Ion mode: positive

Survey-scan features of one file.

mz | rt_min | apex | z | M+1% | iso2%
241.897 | 10.98 | 1.8e1 | - | - | -
139.992 | 10.98 | 3.8e1 | - | - | -
111.985 | 10.99 | 1.9e1 | - | - | -
278.224 | 11.00 | 5.9e1 | - | - | -
487.252 | 11.00 | 2.0e1 | - | - | -
505.265 | 11.01 | 3.1e1 | - | - | -
141.969 | 11.03 | 5.0e1 | - | - | -
182.974 | 11.03 | 1.8e1 | - | - | -
115.967 | 11.04 | 2.3e1 | - | - | -
112.520 | 11.05 | 1.7e1 | - | - | -
278.229 | 11.07 | 5.0e1 | - | - | -
141.963 | 11.07 | 4.3e1 | - | - | -
775.433 | 11.07 | 1.9e1 | - | - | -
351.152 | 11.08 | 1.7e1 | - | - | -
139.990 | 11.09 | 3.8e1 | - | - | -
184.991 | 11.09 | 2.8e1 | - | - | -
494.326 | 11.09 | 2.0e1 | - | - | -
186.964 | 11.10 | 3.8e1 | - | - | -
101.073 | 11.11 | 1.5e1 | - | - | -
241.889 | 11.12 | 1.6e1 | - | - | -
337.278 | 11.15 | 3.5e1 | - | - | -
141.966 | 11.16 | 4.6e1 | - | - | -
115.969 | 11.16 | 2.6e1 | - | - | -
580.289 | 11.16 | 2.0e1 | - | - | -
494.338 | 11.17 | 2.3e1 | - | - | -
140.997 | 11.17 | 2.1e1 | - | - | -
487.250 | 11.18 | 3.2e1 | - | - | -
580.299 | 11.18 | 2.2e1 | - | - | -
452.248 | 11.18 | 2.0e1 | - | - | -
334.255 | 11.19 | 3.7e1 | - | - | -
291.204 | 11.19 | 3.2e1 | - | - | -
143.966 | 11.20 | 2.6e1 | - | - | -
558.183 | 11.20 | 1.4e1 | - | - | -
154.998 | 11.21 | 1.6e1 | - | - | -
579.293 | 11.22 | 5.0e1 | - | - | -
141.961 | 11.23 | 3.6e1 | - | - | -
291.200 | 11.23 | 3.2e1 | - | - | -
130.970 | 11.23 | 3.1e1 | - | - | -
184.990 | 11.23 | 3.0e1 | - | - | -
128.953 | 11.24 | 3.4e1 | - | - | -
112.967 | 11.24 | 1.6e1 | - | - | -
696.427 | 11.25 | 1.6e1 | - | - | -
139.993 | 11.26 | 3.6e1 | - | - | -
355.288 | 11.26 | 1.8e1 | - | - | -
561.276 | 11.27 | 1.5e1 | - | - | -
112.519 | 11.28 | 1.8e1 | - | - | -
482.333 | 11.29 | 2.7e1 | - | - | -
155.003 | 11.29 | 1.9e1 | - | - | -
261.229 | 11.30 | 2.4e1 | - | - | -
101.072 | 11.30 | 1.5e1 | - | - | -
561.186 | 11.31 | 2.8e1 | - | - | -
558.183 | 11.31 | 4.1e1 | - | - | -
158.007 | 11.33 | 1.8e1 | - | - | -
337.282 | 11.34 | 4.8e1 | - | - | -
460.292 | 11.34 | 4.4e1 | - | - | -
559.179 | 11.34 | 3.3e1 | - | - | -
489.253 | 11.34 | 2.4e1 | - | - | -
500.276 | 11.34 | 2.1e1 | - | - | -
229.052 | 11.34 | 2.0e1 | - | - | -
637.200 | 11.36 | 1.8e1 | - | - | -
577.212 | 11.36 | 1.7e1 | - | - | -
533.225 | 11.36 | 1.7e1 | - | - | -
113.018 | 11.37 | 1.6e1 | - | - | -
412.213 | 11.37 | 3.1e1 | - | - | -
410.201 | 11.37 | 1.8e1 | - | - | -
982.555 | 11.38 | 5.3e1 | - | - | -
527.249 | 11.39 | 4.8e1 | - | - | -
507.268 | 11.39 | 2.2e1 | - | - | -
143.964 | 11.39 | 2.1e1 | - | - | -
288.140 | 11.39 | 1.5e1 | - | - | -
498.327 | 11.39 | 1.5e1 | - | - | -
287.632 | 11.40 | 4.1e1 | - | - | -
460.286 | 11.40 | 3.8e1 | - | - | -
128.954 | 11.40 | 2.1e1 | - | - | -
540.762 | 11.40 | 1.5e1 | - | - | -
523.349 | 11.41 | 5.0e1 | - | - | -
619.255 | 11.41 | 2.9e1 | 1 | 48 | -
471.153 | 11.41 | 2.6e1 | - | - | -
522.712 | 11.41 | 2.3e1 | - | - | -
453.253 | 11.41 | 1.8e1 | - | - | -
534.214 | 11.41 | 1.7e1 | - | - | -
562.294 | 11.41 | 1.7e1 | - | - | -
1026.617 | 11.41 | 1.5e1 | - | - | -
633.218 | 11.42 | 4.1e1 | - | - | -
288.634 | 11.42 | 2.9e1 | - | - | -
141.965 | 11.42 | 3.0e1 | - | - | -
128.957 | 11.42 | 2.1e1 | - | - | -
263.241 | 11.42 | 1.9e1 | - | - | -
701.388 | 11.42 | 1.8e1 | - | - | -
505.259 | 11.43 | 5.7e1 | - | - | -
580.301 | 11.43 | 4.7e1 | - | - | -
489.269 | 11.43 | 2.7e1 | - | - | -
288.136 | 11.43 | 1.7e1 | - | - | -
548.298 | 11.44 | 2.1e1 | - | - | -
596.316 | 11.44 | 2.1e1 | - | - | -
582.285 | 11.44 | 1.6e1 | - | - | -
633.209 | 11.45 | 3.9e1 | - | - | -
139.995 | 11.45 | 3.2e1 | - | - | -
1026.597 | 11.46 | 1.9e1 | - | - | -
984.572 | 11.46 | 1.7e1 | - | - | -
460.281 | 11.47 | 4.2e1 | - | - | -
507.277 | 11.47 | 3.0e1 | - | - | -
184.993 | 11.47 | 1.8e1 | - | - | -
1025.612 | 11.47 | 1.4e1 | - | - | -
1077.510 | 11.48 | 2.3e1 | - | - | -
286.124 | 11.48 | 1.9e1 | - | - | -
568.245 | 11.48 | 6.0e1 | - | - | -
243.215 | 11.48 | 3.1e1 | - | - | -
1075.494 | 11.48 | 2.6e1 | - | - | -
540.748 | 11.48 | 2.0e1 | - | - | -
286.128 | 11.48 | 1.9e1 | - | - | -
1072.493 | 11.48 | 1.9e1 | - | - | -
269.181 | 11.48 | 1.7e1 | - | - | -
293.213 | 11.48 | 1.4e1 | - | - | -
539.302 | 11.49 | 3.8e1 | - | - | -
1073.499 | 11.49 | 2.1e1 | - | - | -
541.271 | 11.49 | 1.5e1 | - | - | -
566.217 | 11.49 | 1.4e1 | - | - | -
558.179 | 11.50 | 4.8e1 | - | - | -
406.188 | 11.50 | 1.8e1 | - | - | -
992.618 | 11.51 | 6.4e1 | 1 | 57 | 22
515.332 | 11.51 | 3.7e1 | - | - | -
262.233 | 11.51 | 2.6e1 | - | - | -
260.215 | 11.51 | 1.9e1 | - | - | -
471.164 | 11.52 | 1.9e1 | - | - | -
1079.521 | 11.52 | 1.6e1 | - | - | -
636.207 | 11.52 | 1.6e1 | - | - | -
542.785 | 11.52 | 1.5e1 | - | - | -
489.263 | 11.53 | 3.7e1 | - | - | -
336.265 | 11.53 | 3.7e1 | - | - | -
412.217 | 11.53 | 3.1e1 | - | - | -
482.330 | 11.53 | 2.4e1 | - | - | -
1025.593 | 11.53 | 2.3e1 | - | - | -
610.247 | 11.53 | 1.7e1 | - | - | -
247.068 | 11.53 | 1.6e1 | - | - | -
229.056 | 11.53 | 3.0e1 | - | - | -
1075.519 | 11.53 | 2.7e1 | - | - | -
1053.642 | 11.53 | 2.7e1 | - | - | -
413.218 | 11.53 | 2.1e1 | - | - | -
955.585 | 11.53 | 1.5e1 | - | - | -
527.250 | 11.54 | 5.5e1 | - | - | -
337.281 | 11.54 | 5.2e1 | - | - | -
534.354 | 11.54 | 2.1e1 | - | - | -
278.628 | 11.54 | 1.8e1 | - | - | -
1036.489 | 11.54 | 1.4e1 | - | - | -
544.279 | 11.55 | 2.3e1 | - | - | -
570.234 | 11.55 | 1.9e1 | - | - | -
460.289 | 11.56 | 4.8e1 | - | - | -
1024.597 | 11.56 | 4.4e1 | - | - | -
506.278 | 11.56 | 3.2e1 | - | - | -
511.264 | 11.56 | 2.5e1 | - | - | -
281.093 | 11.56 | 1.8e1 | - | - | -
610.240 | 11.56 | 1.6e1 | - | - | -
452.249 | 11.57 | 6.0e1 | - | - | -
983.553 | 11.57 | 3.4e1 | 1 | 50 | -
1056.619 | 11.57 | 2.9e1 | - | - | -
563.187 | 11.57 | 2.6e1 | - | - | -
528.260 | 11.57 | 2.2e1 | - | - | -
467.132 | 11.57 | 2.0e1 | - | - | -
617.258 | 11.57 | 1.5e1 | - | - | -
461.298 | 11.57 | 1.5e1 | - | - | -
1009.508 | 11.58 | 3.5e1 | - | - | -
559.181 | 11.58 | 3.3e1 | 1 | 50 | -
545.797 | 11.59 | 2.5e1 | - | - | -
413.211 | 11.59 | 1.8e1 | - | - | -
403.159 | 11.59 | 1.5e1 | - | - | -
997.641 | 11.59 | 2.2e1 | - | - | -
460.283 | 11.60 | 4.4e1 | - | - | -
141.963 | 11.60 | 3.1e1 | - | - | -
524.767 | 11.60 | 2.1e1 | - | - | -
547.376 | 11.61 | 5.0e1 | - | - | -
412.211 | 11.61 | 3.1e1 | - | - | -
336.268 | 11.62 | 3.9e1 | - | - | -
993.623 | 11.62 | 3.2e1 | - | - | -
524.291 | 11.62 | 3.0e1 | - | - | -
577.233 | 11.62 | 1.6e1 | - | - | -
525.773 | 11.62 | 1.5e1 | - | - | -
597.312 | 11.63 | 2.7e1 | - | - | -
544.295 | 11.63 | 2.6e1 | - | - | -
547.364 | 11.64 | 6.2e1 | - | - | -
619.271 | 11.64 | 3.4e1 | - | - | -
111.523 | 11.64 | 2.7e1 | - | - | -
184.993 | 11.64 | 2.7e1 | - | - | -
355.285 | 11.64 | 2.5e1 | - | - | -
610.256 | 11.64 | 2.2e1 | - | - | -
546.789 | 11.64 | 2.0e1 | - | - | -
573.251 | 11.64 | 2.6e1 | - | - | -
406.191 | 11.64 | 1.5e1 | - | - | -
636.217 | 11.65 | 1.9e1 | - | - | -
454.273 | 11.65 | 1.9e1 | - | - | -
568.236 | 11.66 | 5.5e1 | - | - | -
186.970 | 11.66 | 3.6e1 | - | - | -
637.198 | 11.66 | 2.7e1 | 1 | 40 | -
288.634 | 11.66 | 2.3e1 | - | - | -
286.126 | 11.66 | 2.2e1 | - | - | -
549.293 | 11.66 | 2.1e1 | - | - | -
515.321 | 11.67 | 3.2e1 | - | - | -
182.978 | 11.67 | 2.5e1 | - | - | -
635.211 | 11.68 | 5.7e1 | - | - | -
633.205 | 11.68 | 3.7e1 | - | - | -
130.972 | 11.68 | 2.1e1 | - | - | -
269.181 | 11.68 | 1.7e1 | - | - | -
580.288 | 11.69 | 5.0e1 | - | - | -
569.245 | 11.69 | 4.4e1 | - | - | -
544.283 | 11.69 | 3.5e1 | 2 | 62 | -
539.301 | 11.69 | 3.3e1 | - | - | -
543.784 | 11.69 | 2.7e1 | - | - | -
545.786 | 11.69 | 2.4e1 | - | - | -
632.200 | 11.69 | 2.0e1 | - | - | -
243.217 | 11.70 | 3.1e1 | - | - | -
143.961 | 11.70 | 1.9e1 | - | - | -
287.123 | 11.70 | 1.4e1 | - | - | -
454.304 | 11.70 | 4.8e1 | - | - | -
596.311 | 11.70 | 2.0e1 | - | - | -
523.293 | 11.71 | 6.1e1 | - | - | -
454.293 | 11.71 | 4.4e1 | - | - | -
597.321 | 11.72 | 3.6e1 | - | - | -
1102.573 | 11.72 | 1.7e1 | - | - | -
155.000 | 11.72 | 1.5e1 | - | - | -
533.361 | 11.73 | 4.3e1 | - | - | -
471.251 | 11.73 | 4.2e1 | - | - | -
534.347 | 11.73 | 2.0e1 | - | - | -
511.268 | 11.74 | 2.3e1 | - | - | -
1103.559 | 11.74 | 2.0e1 | - | - | -
1102.553 | 11.74 | 1.4e1 | - | - | -
571.254 | 11.75 | 3.4e1 | - | - | -
128.958 | 11.75 | 2.0e1 | - | - | -
243.221 | 11.75 | 2.8e1 | - | - | -
143.965 | 11.76 | 2.9e1 | - | - | -
337.279 | 11.78 | 5.2e1 | - | - | -
241.889 | 11.79 | 1.7e1 | - | - | -
1103.305 | 11.79 | 1.6e1 | - | - | -
336.273 | 11.80 | 1.8e1 | - | - | -
1104.081 | 11.80 | 1.5e1 | - | - | -
158.966 | 11.81 | 6.1e1 | - | - | -
186.962 | 11.83 | 3.3e1 | - | - | -
497.345 | 11.85 | 3.7e1 | - | - | -
520.352 | 11.85 | 3.3e1 | - | - | -
243.891 | 11.85 | 1.5e1 | - | - | -
143.963 | 11.86 | 2.5e1 | - | - | -
1103.811 | 11.86 | 2.1e1 | - | - | -
141.988 | 11.88 | 2.2e1 | - | - | -
140.999 | 11.89 | 2.1e1 | - | - | -
490.272 | 11.89 | 2.1e1 | - | - | -
528.419 | 11.90 | 3.4e1 | - | - | -
507.280 | 11.91 | 4.8e1 | - | - | -
484.392 | 11.92 | 5.1e1 | 1 | 36 | -
158.007 | 11.92 | 1.9e1 | - | - | -
498.395 | 11.93 | 2.7e1 | - | - | -
100.013 | 11.93 | 1.5e1 | - | - | -
507.273 | 11.94 | 5.8e1 | - | - | -
471.257 | 11.94 | 4.6e1 | - | - | -
616.469 | 11.94 | 1.5e1 | - | - | -
356.164 | 11.94 | 1.5e1 | - | - | -
357.267 | 11.95 | 4.6e1 | - | - | -
141.965 | 11.95 | 3.9e1 | - | - | -
401.294 | 11.96 | 6.5e1 | - | - | -
410.357 | 11.96 | 3.9e1 | - | - | -
158.004 | 11.96 | 1.8e1 | - | - | -
572.434 | 11.97 | 2.0e1 | - | - | -
145.959 | 11.97 | 1.7e1 | - | - | -
445.320 | 11.97 | 4.3e1 | - | - | -
336.288 | 11.98 | 5.3e1 | - | - | -
113.019 | 11.98 | 2.4e1 | - | - | -
358.267 | 11.98 | 1.6e1 | - | - | -
528.412 | 11.99 | 3.8e1 | - | - | -
241.886 | 11.99 | 1.9e1 | - | - | -
137.974 | 11.99 | 1.7e1 | - | - | -
322.300 | 12.01 | 2.7e1 | - | - | -
468.388 | 12.01 | 1.9e1 | - | - | -
472.255 | 12.01 | 1.8e1 | - | - | -
484.387 | 12.02 | 5.4e1 | - | - | -
291.257 | 12.02 | 3.4e1 | - | - | -
130.970 | 12.02 | 1.9e1 | - | - | -
337.284 | 12.03 | 2.5e1 | - | - | -
459.341 | 12.03 | 1.9e1 | - | - | -
139.992 | 12.04 | 4.2e1 | - | - | -
528.419 | 12.04 | 3.9e1 | - | - | -
471.251 | 12.04 | 3.1e1 | - | - | -
436.287 | 12.04 | 2.0e1 | - | - | -
433.244 | 12.04 | 2.0e1 | - | - | -
485.401 | 12.04 | 1.8e1 | - | - | -
112.517 | 12.04 | 1.6e1 | - | - | -
182.972 | 12.05 | 2.5e1 | - | - | -
380.340 | 12.06 | 6.5e1 | - | - | -
141.000 | 12.06 | 2.0e1 | - | - | -
424.362 | 12.07 | 4.7e1 | - | - | -
445.315 | 12.07 | 3.9e1 | - | - | -
572.439 | 12.07 | 2.8e1 | - | - | -
158.005 | 12.07 | 1.8e1 | - | - | -
572.451 | 12.08 | 2.0e1 | - | - | -
402.294 | 12.08 | 2.0e1 | - | - | -
485.384 | 12.08 | 1.6e1 | - | - | -
313.254 | 12.08 | 3.4e1 | - | - | -
297.144 | 12.08 | 1.5e1 | - | - | -
423.336 | 12.09 | 3.2e1 | - | - | -
446.323 | 12.09 | 1.6e1 | - | - | -
297.149 | 12.10 | 2.0e1 | - | - | -
357.269 | 12.11 | 6.6e1 | - | - | -
424.369 | 12.12 | 4.6e1 | - | - | -
139.994 | 12.12 | 3.9e1 | - | - | -
115.968 | 12.12 | 2.9e1 | - | - | -
113.016 | 12.12 | 2.0e1 | - | - | -
467.361 | 12.12 | 1.8e1 | - | - | -
110.020 | 12.13 | 4.4e1 | - | - | -
410.354 | 12.13 | 5.4e1 | 1 | 32 | -
445.325 | 12.13 | 4.1e1 | - | - | -
352.314 | 12.13 | 1.9e1 | - | - | -
484.394 | 12.14 | 5.6e1 | - | - | -
396.339 | 12.14 | 5.0e1 | - | - | -
141.967 | 12.14 | 4.2e1 | - | - | -
337.289 | 12.14 | 3.0e1 | - | - | -
154.976 | 12.14 | 1.7e1 | - | - | -
523.362 | 12.15 | 4.6e1 | - | - | -
489.358 | 12.15 | 2.0e1 | - | - | -
336.297 | 12.17 | 3.9e1 | - | - | -
128.956 | 12.17 | 2.3e1 | - | - | -
141.003 | 12.17 | 2.0e1 | - | - | -
296.145 | 12.17 | 1.6e1 | - | - | -
415.306 | 12.19 | 2.9e1 | - | - | -
112.518 | 12.19 | 1.7e1 | - | - | -
158.969 | 12.20 | 5.3e1 | - | - | -
415.227 | 12.20 | 1.6e1 | - | - | -
297.154 | 12.20 | 1.4e1 | - | - | -
337.286 | 12.21 | 2.2e1 | - | - | -
597.310 | 12.22 | 5.7e1 | - | - | -
580.302 | 12.22 | 4.5e1 | - | - | -
145.960 | 12.22 | 1.4e1 | - | - | -
456.301 | 12.23 | 1.7e1 | - | - | -
143.964 | 12.24 | 3.4e1 | - | - | -
165.992 | 12.24 | 1.7e1 | - | - | -
182.967 | 12.24 | 2.7e1 | - | - | -
327.257 | 12.24 | 1.6e1 | - | - | -
523.366 | 12.25 | 3.9e1 | - | - | -
141.001 | 12.25 | 1.7e1 | - | - | -
371.283 | 12.26 | 3.0e1 | - | - | -
650.217 | 12.26 | 1.7e1 | - | - | -
297.144 | 12.28 | 1.9e1 | 2 | 42 | -
241.893 | 12.29 | 1.9e1 | - | - | -
337.276 | 12.30 | 2.6e1 | - | - | -
433.246 | 12.30 | 2.5e1 | - | - | -
598.299 | 12.30 | 2.3e1 | - | - | -
243.884 | 12.30 | 1.5e1 | - | - | -
184.994 | 12.33 | 3.2e1 | - | - | -
128.953 | 12.33 | 1.9e1 | - | - | -
313.913 | 12.34 | 1.4e1 | - | - | -
137.975 | 12.35 | 1.5e1 | - | - | -
349.310 | 12.35 | 1.4e1 | - | - | -
101.072 | 12.38 | 1.9e1 | - | - | -
223.996 | 12.39 | 2.0e1 | - | - | -
158.003 | 12.40 | 1.5e1 | - | - | -
184.990 | 12.42 | 4.4e1 | - | - | -
158.009 | 12.44 | 1.6e1 | - | - | -
145.962 | 12.45 | 1.7e1 | - | - | -
141.001 | 12.46 | 2.5e1 | - | - | -
415.235 | 12.46 | 1.6e1 | - | - | -
182.967 | 12.47 | 2.9e1 | - | - | -
141.963 | 12.47 | 2.6e1 | - | - | -
433.242 | 12.47 | 2.4e1 | - | - | -
335.266 | 12.48 | 3.3e1 | - | - | -
142.996 | 12.49 | 1.6e1 | - | - | -
158.965 | 12.50 | 4.8e1 | - | - | -
139.991 | 12.50 | 4.4e1 | - | - | -
111.520 | 12.50 | 3.7e1 | - | - | -
140.997 | 12.50 | 2.8e1 | - | - | -
149.023 | 12.51 | 2.4e1 | - | - | -
143.966 | 12.53 | 3.2e1 | - | - | -
512.430 | 12.53 | 2.4e1 | - | - | -
141.002 | 12.53 | 2.4e1 | - | - | -
241.892 | 12.53 | 2.0e1 | - | - | -
165.992 | 12.54 | 2.0e1 | - | - | -
524.367 | 12.57 | 4.3e1 | - | - | -
149.027 | 12.57 | 2.6e1 | - | - | -
517.369 | 12.57 | 1.6e1 | - | - | -
415.231 | 12.57 | 2.1e1 | - | - | -
412.219 | 12.57 | 1.5e1 | - | - | -
115.968 | 12.59 | 2.8e1 | - | - | -
158.969 | 12.60 | 4.7e1 | - | - | -
154.963 | 12.63 | 1.6e1 | - | - | -
158.967 | 12.66 | 5.0e1 | - | - | -
512.417 | 12.66 | 2.6e1 | - | - | -
243.889 | 12.67 | 1.5e1 | - | - | -
101.073 | 12.68 | 1.5e1 | - | - | -
468.394 | 12.69 | 2.5e1 | - | - | -
429.330 | 12.70 | 2.9e1 | - | - | -
158.007 | 12.70 | 1.6e1 | - | - | -
140.959 | 12.70 | 1.5e1 | - | - | -
158.004 | 12.71 | 1.7e1 | - | - | -
130.972 | 12.71 | 1.5e1 | - | - | -
143.963 | 12.72 | 4.3e1 | - | - | -
407.343 | 12.72 | 2.2e1 | - | - | -
223.996 | 12.73 | 2.2e1 | - | - | -
313.909 | 12.75 | 1.4e1 | - | - | -
115.969 | 12.77 | 3.6e1 | - | - | -
385.289 | 12.77 | 1.7e1 | - | - | -
335.268 | 12.79 | 2.7e1 | - | - | -
182.970 | 12.79 | 3.6e1 | - | - | -
509.300 | 12.79 | 2.2e1 | - | - | -
429.321 | 12.81 | 4.3e1 | - | - | -
471.255 | 12.83 | 2.3e1 | - | - | -
